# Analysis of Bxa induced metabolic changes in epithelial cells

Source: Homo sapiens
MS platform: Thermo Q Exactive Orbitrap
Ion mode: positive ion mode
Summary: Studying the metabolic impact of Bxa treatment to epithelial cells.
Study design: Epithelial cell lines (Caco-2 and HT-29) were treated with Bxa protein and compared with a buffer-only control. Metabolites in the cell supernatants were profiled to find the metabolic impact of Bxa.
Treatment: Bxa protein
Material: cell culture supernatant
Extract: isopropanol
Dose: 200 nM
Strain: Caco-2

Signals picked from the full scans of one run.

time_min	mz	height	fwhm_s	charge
1.99	713.068	1.1e6	11	-
2.00	715.065	8.9e5	11	1
2.00	338.051	5.7e5	10	-
2.00	709.074	4.8e5	11	-
2.00	340.048	4.7e5	11	-
2.00	336.054	3.0e5	11	-
2.00	288.290	2.7e5	10	-
2.00	177.044	2.7e5	5	-
2.00	719.059	2.0e5	10	-
2.00	285.047	4.7e5	11	-
2.00	287.044	3.1e5	10	-
2.00	283.050	2.9e5	11	-
2.00	179.041	2.6e5	11	-
2.00	330.301	2.6e5	9	1
2.10	367.132	3.8e6	6	1
2.15	196.170	2.4e5	2	-
2.17	196.170	2.4e5	18	-
2.22	335.106	1.4e6	9	1
2.25	217.107	4.4e5	3	1
2.25	235.118	2.6e5	3	1
2.26	228.196	1.9e6	2	1
2.26	438.379	2.9e5	3	1
2.27	226.180	2.3e6	2	1
2.27	244.191	2.2e6	2	1
2.27	369.080	3.2e5	2	1
2.27	355.064	7.4e6	10	1
2.28	212.165	2.8e5	2	1
2.28	377.046	2.3e5	11	1
2.29	231.072	3.5e5	3	1
2.29	424.364	2.7e5	4	1
2.29	188.067	2.6e5	3	-
2.33	180.066	2.2e5	6	1
2.38	717.062	2.2e5	14	-
2.39	715.065	4.3e5	14	-
2.41	194.081	8.6e5	7	1
2.41	711.071	4.2e5	14	1
2.41	285.047	2.0e5	12	-
2.42	709.073	2.1e5	14	-
2.50	380.164	1.4e6	17	1
2.50	176.071	6.2e6	3	-
2.51	358.092	4.9e5	12	-
2.52	335.094	2.1e5	6	1
2.53	373.062	2.2e5	13	-
2.54	352.133	1.5e6	12	1
2.54	691.187	1.1e6	12	1
2.54	307.111	2.4e5	13	1
2.55	335.106	3.2e7	13	1
2.55	160.043	2.1e7	13	1
2.55	176.071	7.3e6	4	1
2.55	357.088	2.9e6	13	-
2.55	114.037	5.5e5	6	-
2.59	114.037	4.6e5	2	1
2.59	176.071	6.9e6	7	-
2.59	161.046	1.3e6	6	1
2.59	267.098	4.4e5	17	-
2.59	335.094	2.0e5	6	-
2.61	349.086	1.1e6	13	1
2.61	305.096	2.6e5	13	-
2.62	161.046	1.0e6	3	-
2.65	198.185	2.3e5	4	-
2.66	114.037	3.7e5	5	-
2.75	198.185	2.4e5	4	-
2.79	318.136	5.1e5	24	-
2.80	202.107	2.5e5	5	-
2.80	221.121	1.5e6	4	1
2.81	198.185	2.5e5	1	-
2.83	202.107	3.8e5	7	1
2.83	242.100	3.2e5	6	1
2.84	220.118	1.7e7	10	1
3.03	196.170	2.0e5	6	-
3.11	196.170	2.0e5	3	-
3.15	198.185	3.1e5	88	-
3.16	86.060	2.6e5	13	1
3.16	196.170	2.1e5	4	-
3.21	196.170	2.0e5	4	-
3.22	114.091	1.1e6	1	-
3.25	114.091	2.2e6	3	-
3.29	114.091	2.3e6	3	1
3.40	196.170	2.0e5	7	-
3.48	251.078	3.1e5	18	1
3.49	123.055	8.2e5	1	-
3.49	137.046	2.0e5	10	1
3.49	196.170	2.0e5	2	-
3.52	425.138	2.4e5	22	1
3.52	123.055	3.4e6	2	-
3.57	123.055	1.0e7	2	1
3.57	124.058	6.8e5	3	-
3.58	177.044	2.1e5	10	-
3.62	123.055	1.2e7	7	1
3.62	124.058	8.2e5	7	-
3.64	177.044	2.2e5	4	-
3.64	153.041	2.2e5	19	-
3.68	123.055	1.0e7	3	-
3.69	151.096	3.7e5	3	-
3.73	123.055	7.9e6	3	1
3.74	124.059	4.5e5	4	-
3.77	123.055	4.8e6	4	-
3.80	151.096	5.1e5	11	1
3.91	123.055	6.5e5	4	-
4.04	245.077	3.1e5	15	1
4.12	177.044	2.9e5	26	-
4.15	160.043	4.3e5	4	1
4.20	195.123	7.4e5	13	-
4.22	169.036	2.2e5	12	1
4.23	499.058	2.0e5	57	-
4.29	715.064	1.1e6	106	-
4.29	287.044	3.7e5	61	-
4.30	283.050	3.5e5	62	-
4.30	552.061	2.3e5	54	-
4.30	444.057	2.0e5	59	-
4.32	711.070	1.1e6	68	1
4.32	342.045	2.6e5	64	-
4.32	719.059	2.6e5	68	-
4.32	713.067	1.4e6	68	-
4.32	717.061	6.2e5	68	-
4.32	709.073	6.0e5	68	-
4.32	285.047	5.6e5	62	-
4.33	340.048	6.0e5	68	-
4.33	177.044	3.6e5	12	-
4.33	198.185	2.3e5	6	-
4.35	177.044	3.7e5	24	-
4.36	336.054	3.8e5	65	-
4.36	446.054	2.4e5	62	-
4.37	553.059	2.0e5	52	-
4.38	338.051	7.6e5	66	-
4.38	179.041	3.7e5	54	-
4.40	198.185	2.3e5	17	-
4.48	179.041	3.5e5	1	-
4.51	309.127	4.0e6	11	1
4.51	323.106	1.5e6	12	-
4.51	325.122	4.0e5	13	1
4.52	324.110	2.3e5	12	-
4.57	179.041	3.5e5	12	-
4.68	358.332	4.8e5	11	1
4.68	198.185	2.2e5	2	-
4.70	262.180	1.5e6	21	-
4.70	330.301	1.3e6	11	1
4.70	377.146	2.2e5	10	1
4.72	263.184	2.5e5	19	1
4.72	288.290	1.3e7	12	1
4.72	316.321	5.2e6	12	1
4.74	150.055	7.5e5	8	1
4.74	168.066	8.5e5	10	1
4.78	239.149	3.3e5	9	1
4.79	309.127	2.0e6	10	1
4.79	515.170	3.0e5	9	-
4.81	198.097	1.1e6	13	1
4.84	137.046	1.1e6	2	-
4.89	137.046	1.6e6	4	1
4.89	180.087	4.0e5	11	-
4.92	214.090	2.9e6	59	1
4.92	158.027	2.5e5	28	1
5.06	381.112	8.9e5	9	-
5.08	263.074	2.9e5	4	1
5.09	403.094	4.2e5	8	1
5.09	152.057	3.1e5	6	1
5.09	203.053	8.5e5	32	1
5.09	426.170	2.7e5	8	1
5.13	298.115	4.2e5	11	1
5.18	283.175	2.6e5	7	1
5.19	300.202	4.0e5	7	1
5.20	141.959	3.0e5	29	1
5.35	550.629	7.2e5	5	1
5.35	190.050	3.5e5	3	1
5.35	196.170	2.3e5	43	-
5.39	198.185	3.4e5	64	-
5.41	205.068	3.9e6	2	-
5.46	436.227	1.1e6	3	1
5.47	205.068	6.1e6	9	1
5.48	402.243	6.7e5	3	1
5.56	344.228	3.6e5	6	1
5.57	244.079	5.7e5	13	1
5.57	122.096	3.1e5	43	-
5.60	183.076	2.3e5	4	1
5.60	200.103	2.1e5	4	1
5.60	222.085	1.2e6	5	1
5.61	388.227	3.2e5	3	1
5.62	358.332	3.5e5	13	-
5.64	367.238	3.9e5	4	1
5.66	420.200	2.6e5	2	1
5.66	335.095	2.0e5	11	1
5.68	330.301	9.9e5	11	1
5.68	442.147	9.9e5	8	1
5.68	381.254	2.3e5	4	1
5.68	464.129	2.0e5	8	1
5.69	292.104	8.2e5	4	1
5.70	262.180	6.7e5	7	1
5.70	141.959	2.7e5	3	1
5.77	130.050	8.9e5	4	-
5.77	244.264	2.6e5	15	1
5.78	316.321	4.8e6	15	1
5.82	370.202	8.6e5	3	1
5.82	130.050	9.9e5	7	-
5.83	262.180	8.3e5	8	1
5.84	112.050	4.5e5	4	-
5.84	258.109	3.5e5	4	1
5.84	198.185	2.6e5	7	-
5.85	288.290	1.3e7	16	1
5.86	388.255	2.0e5	5	1
5.87	404.186	3.6e5	3	1
5.88	141.959	3.5e5	1	-
5.88	229.975	2.0e5	1	-
5.88	166.072	4.2e5	4	1
5.90	130.050	7.1e5	6	-
5.90	258.279	3.1e5	3	1
5.93	205.068	8.0e5	3	-
5.93	146.980	2.5e5	3	-
5.94	356.186	2.6e5	3	1
5.96	141.959	3.2e5	2	-
5.97	230.248	2.5e5	3	1
6.00	214.253	1.3e6	3	1
6.01	244.093	2.0e5	4	1
6.01	112.051	2.2e5	4	1
6.02	198.087	9.9e6	4	1
6.02	146.980	3.7e5	7	-
6.02	180.077	2.3e5	3	1
6.02	367.238	3.0e5	3	1
6.05	127.039	1.8e6	3	-
6.05	85.028	6.1e5	2	-
6.07	146.980	3.5e5	3	-
6.07	344.127	3.4e5	7	-
6.08	97.028	9.9e5	4	-
6.09	360.150	1.8e7	7	1
6.09	325.113	6.6e6	7	1
6.09	343.124	2.4e6	7	-
6.09	145.050	2.0e6	2	1
6.09	130.159	1.7e6	1	-
6.09	85.028	8.9e5	5	1
6.09	354.120	4.7e5	18	-
6.09	353.223	3.7e5	4	1
6.09	702.267	2.0e5	6	1
6.10	127.039	2.2e6	6	1
6.10	289.092	2.0e6	7	1
6.10	163.060	1.0e6	7	1
6.10	259.081	9.6e5	7	1
6.10	180.087	8.8e5	6	-
6.10	198.097	8.0e5	7	1
6.10	307.103	6.8e5	7	1
6.10	342.140	3.1e5	5	1
6.10	145.050	2.1e6	7	1
6.10	97.028	1.1e6	4	1
6.10	85.028	7.3e5	2	1
6.11	130.159	2.3e6	4	1
6.12	353.117	2.8e6	17	-
6.12	527.159	2.8e5	7	1
6.13	112.050	1.7e6	2	-
6.14	112.050	1.9e6	2	1
6.14	228.098	2.6e5	3	1
6.14	198.185	2.2e5	4	-
6.16	455.189	2.6e5	3	1
6.17	381.080	2.0e5	19	-
6.18	198.185	2.5e5	2	-
6.19	365.106	1.0e7	21	1
6.21	126.022	3.0e5	4	1
6.25	144.982	1.7e6	4	1
6.25	121.966	3.0e5	6	1
6.26	353.937	2.5e5	8	1
6.27	141.959	4.3e5	4	1
6.32	203.053	2.2e5	4	1
6.40	372.202	2.3e5	3	1
6.41	453.344	3.0e5	3	1
6.42	196.170	2.2e5	18	-
6.44	122.096	2.8e5	19	-
6.45	196.170	2.4e5	3	-
6.46	198.185	3.4e5	24	-
6.47	124.087	2.7e5	11	-
6.49	124.087	2.7e5	3	1
6.51	146.980	2.4e5	6	-
6.51	196.170	2.2e5	2	-
6.54	171.085	2.0e5	2	-
6.55	114.066	7.5e5	1	-
6.55	124.087	2.7e5	2	-
6.57	152.071	2.5e5	5	-
6.59	115.069	4.9e5	3	-
6.60	114.066	1.4e7	2	1
6.60	289.047	2.4e5	4	1
6.60	249.107	3.2e5	4	1
6.61	114.066	1.5e7	2	1
6.61	227.125	2.9e6	3	1
6.61	136.048	8.9e5	4	1
6.61	115.069	7.4e5	3	1
6.65	205.097	5.9e6	3	1
6.65	188.070	5.3e6	3	1
6.65	782.570	4.8e5	3	1
6.65	227.079	3.4e5	2	1
6.66	365.106	7.8e5	3	1
6.66	249.061	3.3e5	4	1
6.68	114.066	5.4e5	2	-
6.68	140.143	2.3e5	4	1
6.68	146.092	2.0e5	3	1
6.68	786.601	7.9e5	3	1
6.69	788.616	1.6e6	3	1
6.69	170.081	3.6e6	18	1
6.69	784.585	3.7e5	3	1
6.69	152.071	3.2e5	14	-
6.70	774.601	2.2e5	3	1
6.72	760.585	3.0e6	3	1
6.72	758.570	3.5e5	3	1
6.72	209.092	2.2e5	3	1
6.77	732.554	2.4e5	3	1
6.78	734.570	6.9e5	3	1
6.78	124.087	2.3e5	4	-
6.79	196.170	2.1e5	4	-
6.80	198.185	3.1e5	13	-
6.83	120.081	7.1e6	1	-
6.84	167.089	2.1e6	2	-
6.85	121.084	9.8e5	4	1
6.85	103.054	6.9e5	4	1
6.85	128.131	5.0e5	2	-
6.86	120.081	1.1e7	2	1
6.86	131.049	2.5e5	4	1
6.86	188.068	2.3e5	3	1
6.86	584.172	2.3e5	4	1
6.86	166.086	2.6e7	4	1
6.86	210.050	1.2e6	5	1
6.86	149.060	3.1e5	3	1
6.86	173.130	2.5e5	1	1
6.87	365.106	9.8e5	5	1
6.87	397.112	5.4e5	4	1
6.87	174.136	2.7e6	3	1
6.87	128.131	6.6e5	1	1
6.88	120.081	1.0e7	2	1
6.91	152.071	3.4e5	2	-
6.92	170.081	4.2e6	3	1
6.93	123.044	2.1e5	2	-
6.94	174.136	2.1e5	3	-
6.95	429.101	4.2e5	5	-
6.95	123.044	3.1e5	3	-
6.95	147.044	2.4e5	4	1
6.95	182.081	7.0e6	4	1
6.95	165.055	1.8e6	4	1
6.95	136.076	1.0e6	2	1
6.95	204.063	5.5e5	3	1
6.95	632.157	2.0e5	4	1
6.96	226.045	8.4e5	6	1
6.99	136.076	4.7e5	2	-
7.00	196.170	2.0e5	8	-
7.01	196.170	2.0e5	13	-
7.03	198.185	2.7e5	13	-
7.05	170.081	4.2e6	3	-
7.05	152.071	3.5e5	3	-
7.07	86.096	1.5e6	1	-
7.07	133.105	3.1e5	2	-
7.07	132.102	6.8e6	2	1
7.08	312.041	2.5e5	6	1
7.09	132.102	1.4e7	4	1
7.09	86.096	4.7e6	1	1
7.09	166.086	3.2e5	3	-
7.10	365.106	2.5e5	5	1
7.11	86.096	5.0e6	1	1
7.12	86.096	4.1e6	2	1
7.12	176.066	7.2e5	6	-
7.13	86.096	3.3e6	2	-
7.13	785.654	2.5e5	4	1
7.13	150.058	7.8e5	1	-
7.13	787.669	3.1e5	4	1
7.14	133.032	4.3e5	1	-
7.14	198.185	2.2e5	5	-
7.16	170.081	2.7e6	5	1
7.17	133.032	2.0e6	4	1
7.17	166.086	2.3e5	6	-
7.18	194.022	9.0e5	4	1
7.18	365.056	2.6e5	3	1
7.18	74.096	2.2e5	4	1
7.18	133.032	2.1e6	1	1
7.18	104.053	5.9e5	4	1
7.18	151.062	3.5e5	4	1
7.18	167.093	2.7e5	3	1
7.19	150.058	5.8e6	2	1
7.19	86.096	3.5e6	2	-
7.21	86.096	5.2e6	1	1
7.23	132.102	1.4e7	4	1
7.23	86.096	5.9e6	2	1
7.24	86.096	5.3e6	1	1
7.24	176.066	7.8e5	5	-
7.25	731.606	2.9e5	4	1
7.26	170.092	2.1e5	2	1
7.27	86.096	3.9e6	3	-
7.28	132.102	7.7e6	2	1
7.29	198.185	2.4e5	6	-
7.30	170.081	3.1e6	5	1
7.30	703.575	1.7e6	3	1
7.30	152.071	2.9e5	4	1
7.31	725.557	6.8e5	3	1
7.31	86.096	1.0e6	1	-
7.32	122.081	1.7e6	1	-
7.32	312.041	3.1e5	9	1
7.32	171.085	2.3e5	2	-
7.33	90.977	3.4e5	1	-
7.34	122.081	4.4e6	1	1
7.34	104.071	4.2e5	3	1
7.35	122.081	4.1e6	4	1
7.35	90.977	2.4e6	2	-
7.35	227.955	7.8e5	1	-
7.38	770.851	1.4e6	5	1
7.39	90.977	4.1e6	3	1
7.39	122.081	1.4e6	2	1
7.39	736.858	4.1e5	5	1
7.40	226.951	3.5e7	6	1
7.40	430.914	9.6e6	6	1
